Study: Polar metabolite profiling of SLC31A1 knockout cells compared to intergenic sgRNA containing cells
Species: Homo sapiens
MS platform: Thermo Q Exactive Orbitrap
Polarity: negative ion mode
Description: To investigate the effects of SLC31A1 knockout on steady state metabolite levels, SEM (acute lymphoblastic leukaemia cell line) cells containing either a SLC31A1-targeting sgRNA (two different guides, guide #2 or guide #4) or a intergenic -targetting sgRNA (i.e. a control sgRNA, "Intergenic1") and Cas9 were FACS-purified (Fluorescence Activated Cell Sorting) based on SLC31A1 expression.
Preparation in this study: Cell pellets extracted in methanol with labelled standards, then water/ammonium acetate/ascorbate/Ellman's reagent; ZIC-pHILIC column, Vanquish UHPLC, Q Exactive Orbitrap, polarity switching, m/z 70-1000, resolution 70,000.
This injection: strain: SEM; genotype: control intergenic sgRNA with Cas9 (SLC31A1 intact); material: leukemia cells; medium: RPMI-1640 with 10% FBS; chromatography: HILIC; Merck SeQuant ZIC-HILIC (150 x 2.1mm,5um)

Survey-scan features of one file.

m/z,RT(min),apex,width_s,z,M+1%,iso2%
173.046,9.37,1.6e5,24,-,-,-
309.083,9.37,1.6e5,10,-,-,-
459.090,9.37,1.4e5,12,-,-,-
76.970,9.38,1.3e6,171,-,-,-
456.086,9.38,7.7e5,13,-,-,-
95.980,9.38,6.5e5,207,-,-,-
215.020,9.38,5.9e5,19,-,-,-
96.977,9.38,4.4e5,200,-,-,-
108.004,9.38,4.2e5,30,-,-,-
219.051,9.38,4.2e5,13,-,-,-
189.040,9.38,3.5e5,13,-,-,-
130.999,9.38,2.5e5,21,-,-,-
345.083,9.38,2.4e5,12,-,-,-
478.069,9.38,1.6e5,14,-,-,-
297.973,9.38,1.5e5,12,-,-,-
79.957,9.38,1.2e5,14,-,-,-
333.037,9.38,9.5e4,13,-,-,-
214.049,9.38,9.3e4,6,-,-,-
271.004,9.40,7.5e5,10,-,-,-
197.977,9.40,6.4e5,32,-,-,-
125.007,9.40,2.4e5,17,-,-,-
122.025,9.40,1.9e5,44,-,-,-
249.021,9.40,1.8e5,8,-,-,-
401.946,9.40,1.1e5,12,-,-,-
335.095,9.40,1.1e5,14,-,-,-
289.056,9.42,8.5e5,12,-,-,-
207.051,9.42,3.4e5,9,-,-,-
278.043,9.42,2.1e5,9,-,-,-
375.950,9.42,1.5e5,13,-,-,-
96.985,9.42,1.1e5,84,-,-,-
126.020,9.42,9.7e4,54,-,-,-
273.000,9.42,9.1e4,7,-,-,-
304.036,9.42,8.5e4,9,-,-,-
418.001,9.42,8.4e4,5,-,-,-
164.028,9.44,3.9e5,13,-,-,-
319.067,9.44,2.8e5,52,-,-,-
153.990,9.44,2.4e5,18,-,-,-
167.035,9.44,2.0e5,17,-,-,-
344.975,9.44,1.9e5,13,-,-,-
329.073,9.44,9.9e4,8,-,-,-
